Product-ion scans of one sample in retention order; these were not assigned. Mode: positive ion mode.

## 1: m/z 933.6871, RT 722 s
503.484:423 504.491:651 520.489:321 567.149:406 577.563:642 578.557:410 606.560:455 621.550:317 636.596:477 659.679:334 683.690:566 692.623:330 693.623:571 799.924:673 800.917:638 861.893:794 862.892:999 863.904:852 864.905:384 929.919:375 930.909:517 932.107:423

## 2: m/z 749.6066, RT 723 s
111.102:83 227.063:96 363.097:114 469.499:397 470.505:110 495.529:436 495.799:97 496.530:85 500.576:79 519.541:96 521.552:180 523.554:94 588.700:79 701.699:83 709.725:100 711.724:186 729.106:93 745.794:80 745.925:93 747.207:180 747.861:999 747.937:147

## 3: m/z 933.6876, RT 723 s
497.543:185 498.552:153 503.482:168 504.489:157 518.479:145 549.496:120 577.562:201 578.562:102 591.556:106 606.575:135 636.594:155 693.634:102 694.633:108 799.917:999 800.917:547 801.940:191 861.899:170 862.899:228 863.907:221 929.885:111 929.927:108 930.910:163

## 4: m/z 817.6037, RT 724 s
145.117:56 161.185:53 177.100:63 255.256:53 312.352:74 335.412:117 364.399:53 469.507:119 495.530:68 495.582:67 519.534:82 521.555:89 604.749:58 747.876:65 749.203:59 749.879:999 750.882:468 751.882:165 752.905:78 814.996:89 816.025:60 816.072:56

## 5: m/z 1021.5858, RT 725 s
270.182:85 469.495:128 509.513:83 521.563:85 525.585:85 543.569:83 561.566:133 601.859:111 679.619:85 685.810:96 749.880:999 750.881:272 751.878:92 771.873:173 772.105:98 772.888:105 839.888:101 921.448:85 951.121:98 974.131:107 975.934:314 1019.173:120

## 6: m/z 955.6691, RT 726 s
227.053:142 469.505:159 509.439:108 537.478:108 541.486:162 542.489:133 557.496:169 561.561:131 571.502:161 572.508:424 573.516:130 585.537:121 627.564:171 629.575:134 643.560:126 749.875:999 750.882:350 751.890:219 771.878:166 772.877:142 907.913:428 908.914:169

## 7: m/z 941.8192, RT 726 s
335.385:177 342.361:177 466.460:220 477.499:297 478.521:207 522.849:420 523.860:213 538.518:240 541.491:180 629.777:253 659.686:207 685.796:350 699.615:376 749.876:173 816.951:386 817.944:363 853.968:187 897.967:190 898.969:207 938.014:210 939.125:193 940.049:999

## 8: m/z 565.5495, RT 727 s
47.002:89 70.968:84 107.132:78 119.137:69 147.187:84 157.199:96 264.152:76 363.092:80 443.672:87 499.085:94 528.728:76 546.751:111 547.734:999 548.740:278 549.739:182 562.750:105 563.550:73 563.641:80 563.754:144

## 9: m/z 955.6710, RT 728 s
227.058:149 469.506:153 527.450:144 540.473:141 541.474:208 542.488:287 551.517:185 557.493:170 558.491:165 571.498:242 572.511:314 573.508:194 585.522:134 627.557:233 643.564:141 687.606:155 749.877:999 750.885:735 751.888:270 907.917:261 908.914:197 938.979:215

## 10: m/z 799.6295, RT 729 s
129.883:144 133.161:115 183.155:120 185.126:115 203.154:126 227.065:126 229.067:120 243.209:123 394.397:134 473.019:147 475.925:126 497.550:999 498.552:286 543.551:385 544.560:238 574.665:131 664.771:166 756.945:139 769.640:136 795.945:134 796.991:200 797.998:118

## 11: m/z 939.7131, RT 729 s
349.370:396 477.495:362 503.481:626 504.492:413 522.852:620 539.520:402 540.529:471 606.581:385 660.582:448 660.672:430 685.800:574 749.899:413 815.939:913 816.945:528 837.915:396 865.947:373 866.048:356 882.949:442 897.996:390 936.011:534 937.018:528 938.008:999

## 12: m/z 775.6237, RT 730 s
109.118:226 115.138:274 159.036:210 201.169:210 243.200:231 333.399:231 361.412:210 365.368:236 495.530:543 497.405:215 497.544:424 521.557:548 522.566:290 522.842:887 523.860:226 616.547:231 620.746:226 622.582:215 761.981:210 771.964:231 772.965:312 773.894:999

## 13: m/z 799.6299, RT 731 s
115.093:189 122.162:181 127.100:325 159.137:189 167.152:205 227.059:249 253.031:189 253.817:209 263.247:181 271.096:213 293.323:201 325.360:197 431.128:225 456.530:189 497.547:999 498.544:361 543.552:530 544.547:261 550.031:201 663.815:181 664.806:245 790.173:197

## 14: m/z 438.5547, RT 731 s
145.038:749 301.312:791 349.423:916 368.305:833 371.341:895 430.206:999

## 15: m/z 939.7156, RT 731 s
227.059:609 449.491:288 477.494:329 481.466:329 503.482:267 504.483:304 521.506:292 522.852:592 523.858:613 538.515:296 539.535:395 581.482:263 606.572:259 629.772:333 699.616:358 700.620:288 800.920:407 815.935:999 854.927:263 936.008:308 937.015:465 938.023:259

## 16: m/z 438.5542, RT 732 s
137.014:584 299.193:815 300.862:569 301.315:507 338.691:584 404.019:722 417.488:722 436.460:999

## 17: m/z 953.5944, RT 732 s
227.056:165 469.501:164 509.514:142 521.555:218 537.481:206 540.465:224 550.491:189 551.497:201 557.470:165 571.509:199 572.513:284 594.564:245 627.560:224 628.561:169 629.563:267 749.876:999 750.880:407 751.871:236 907.907:195 938.003:243 950.033:440 951.028:372

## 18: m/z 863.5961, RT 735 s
211.171:99 227.060:206 272.117:80 302.374:105 329.197:82 441.511:130 442.516:100 547.583:94 579.579:112 583.533:385 586.521:82 605.528:88 607.546:211 679.947:76 765.884:132 766.898:76 778.942:79 799.914:135 800.913:129 800.954:105 861.077:92 861.891:999

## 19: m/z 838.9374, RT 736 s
227.060:269 295.077:68 361.414:93 363.102:79 375.429:111 431.114:110 495.330:68 495.548:81 499.134:90 567.175:97 573.258:70 583.519:87 609.557:68 613.777:123 615.785:184 616.800:146 617.853:93 703.217:170 775.905:999 776.905:289 777.940:70 837.028:100

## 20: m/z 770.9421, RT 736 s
133.164:81 159.039:161 173.214:68 227.058:227 363.098:67 431.126:138 439.936:83 447.511:170 469.501:999 470.500:207 473.535:68 495.526:147 499.147:93 521.559:163 547.588:550 591.778:77 613.782:79 629.143:83 745.780:68 767.964:68 768.025:70 768.992:71

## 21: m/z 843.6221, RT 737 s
107.099:29 146.184:30 259.210:31 350.283:32 351.396:33 363.089:31 377.448:29 379.426:31 469.499:123 470.505:136 553.520:32 614.786:30 615.789:33 775.904:999 776.909:478 777.166:30 777.906:168 778.924:44 797.900:33 839.891:40 840.920:32 841.907:82

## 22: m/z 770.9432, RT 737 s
101.073:84 127.101:72 159.039:75 162.084:81 227.062:248 243.198:105 363.100:108 447.511:143 469.501:999 470.504:173 473.310:100 494.524:74 495.532:103 497.546:100 499.144:117 519.553:77 521.557:97 547.587:283 567.176:100 635.175:86 765.779:75 768.939:90

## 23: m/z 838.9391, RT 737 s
159.039:126 185.127:76 227.057:357 228.065:101 245.197:71 283.287:86 325.295:76 329.409:81 363.098:79 405.415:86 469.504:251 531.922:84 547.588:183 613.767:175 615.797:156 616.805:84 697.828:79 703.212:107 775.907:999 776.916:431 798.915:79 821.910:73

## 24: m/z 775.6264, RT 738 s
227.062:142 243.199:159 441.509:111 447.512:144 469.502:999 470.508:295 471.511:129 495.528:190 497.545:426 498.551:153 519.544:99 547.586:565 548.597:174 773.885:202 773.984:249

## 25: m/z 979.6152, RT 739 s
159.039:105 227.058:229 323.359:99 349.374:116 429.418:101 441.510:159 509.516:95 519.549:167 528.575:95 537.555:95 775.904:999 776.906:384 777.922:419 797.901:231 798.901:155 839.238:126 910.002:132 910.973:120 933.948:237 934.006:182 977.136:124 978.045:109

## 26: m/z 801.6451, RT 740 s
124.146:85 159.044:87 229.284:81 363.123:81 366.435:91 495.536:91 497.553:171 498.557:150 499.551:85 521.558:840 522.565:349 524.568:138 543.563:104 637.797:89 665.768:83 729.940:85 730.581:102 797.308:83 799.015:124 799.123:99 799.919:999 800.073:124

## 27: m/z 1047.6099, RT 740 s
227.066:96 341.390:96 413.426:96 461.516:104 462.278:90 497.550:212 499.571:96 537.565:127 559.554:176 636.792:90 718.742:88 775.906:999 776.909:615 776.993:135 777.923:182 778.906:135 797.900:123 798.883:143 866.926:131 933.943:110 1001.958:141 1002.971:378

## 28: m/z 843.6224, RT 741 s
203.145:14 271.244:16 299.213:36 301.222:13 323.350:15 465.030:14 475.546:19 497.548:286 498.549:81 519.540:72 520.546:20 521.547:17 559.552:24 676.747:15 775.905:999 776.907:483 777.911:135 778.913:39 779.009:13 797.898:64 798.906:23 799.902:15

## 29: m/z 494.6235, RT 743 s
172.944:626 232.967:914 233.265:999 312.958:830 318.959:626 443.538:846 449.318:846

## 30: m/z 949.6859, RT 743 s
479.462:350 503.483:675 504.491:774 506.510:476 509.434:277 534.514:424 535.521:534 565.516:308 566.520:460 579.535:403 593.555:999 594.561:319 595.568:277 611.539:308 622.577:387 625.518:298 639.585:350 652.602:497 653.596:314 873.996:513 905.003:528 946.222:282

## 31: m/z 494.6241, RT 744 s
169.980:642 202.022:856 247.193:642 262.308:660 283.937:803 363.100:713 366.431:785 381.994:999 442.022:785 465.756:678 490.019:482

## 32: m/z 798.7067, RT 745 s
169.127:270 171.147:293 254.299:293 465.816:264 480.536:241 495.530:247 496.553:408 519.541:534 520.545:396 521.572:241 523.574:999 524.571:333 526.585:253 547.591:235 583.528:241 602.802:339 621.594:241 643.086:299 732.313:281 795.807:299 795.900:241 796.959:270

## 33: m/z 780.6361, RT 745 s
97.075:10 185.131:18 243.198:13 427.048:10 476.547:24 497.546:110 498.551:153 499.551:95 500.552:22 519.539:31 520.544:92 521.547:69 522.551:14 614.786:11 762.004:11 776.910:999 777.137:11 777.914:810 778.536:11 778.916:304

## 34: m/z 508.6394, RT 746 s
189.098:613 251.046:661 371.348:742 375.812:886 376.770:758 410.403:596 430.016:661 439.376:693 472.021:999 502.574:613 506.733:596 506.774:596

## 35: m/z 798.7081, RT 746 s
97.076:117 145.169:105 226.198:103 407.480:101 437.683:101 495.536:114 497.533:190 499.143:101 519.537:318 520.543:215 523.487:112 523.576:999 524.584:309 547.591:126 564.312:107 586.041:105 591.796:103 594.526:112 677.498:117 794.891:119 795.951:162 796.939:114

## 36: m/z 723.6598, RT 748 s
227.058:212 294.019:218 295.369:298 305.323:201 318.050:281 448.521:218 453.451:201 469.506:253 559.814:224 569.670:201 575.792:224 595.526:258 613.708:281 658.864:258 685.757:999 686.782:425 686.853:224 687.760:224 719.955:448 720.942:385 721.833:287 721.898:442

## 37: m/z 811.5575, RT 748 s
145.965:161 146.188:161 188.121:217 201.059:191 263.258:217 269.300:209 272.107:165 289.276:243 329.179:360 353.184:178 555.492:326 556.491:265 557.570:161 583.530:999 746.737:161 749.870:374 807.932:200 808.008:165 809.055:200 809.808:178 809.901:282 810.037:308

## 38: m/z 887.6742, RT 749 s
337.322:158 459.427:181 503.490:168 516.494:238 519.501:178 523.452:164 533.490:235 549.527:171 562.493:184 575.542:352 576.545:178 593.544:493 594.528:372 611.541:221 749.882:510 799.930:204 825.928:385 827.942:268 855.962:201 869.961:184 872.028:221 885.984:999

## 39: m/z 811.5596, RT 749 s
162.183:242 235.237:208 251.314:208 263.251:214 273.314:404 331.175:208 349.933:352 351.416:254 535.514:214 555.497:468 556.501:375 583.538:999 584.533:612 601.796:242 695.847:242 711.751:214 726.013:260 732.314:237 745.905:225 749.883:364 808.951:312 809.938:450

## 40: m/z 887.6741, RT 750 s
196.819:108 222.231:110 232.254:90 295.080:136 494.796:101 533.477:159 549.697:99 575.534:136 579.496:101 593.528:191 609.569:148 611.545:115 749.881:297 750.880:132 827.950:237 871.933:115 884.137:196 884.213:106 885.070:114 885.980:999 886.091:202 886.172:115

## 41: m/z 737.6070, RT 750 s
165.217:287 185.124:287 218.225:274 227.062:322 295.093:267 299.197:287 374.313:301 374.436:274 416.468:294 429.360:274 431.115:301 469.500:971 483.526:390 509.556:999 511.559:274 553.380:315 601.799:287 623.081:335 706.761:294 707.767:342 734.952:554 735.858:650

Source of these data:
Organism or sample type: Cyanobacteria
Mass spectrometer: maXis
Preparation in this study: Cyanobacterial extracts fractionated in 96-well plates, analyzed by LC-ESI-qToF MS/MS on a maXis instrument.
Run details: method: LC-ESI-qToF MS/MS, maXis
Study: Cyanobacteria
Accession: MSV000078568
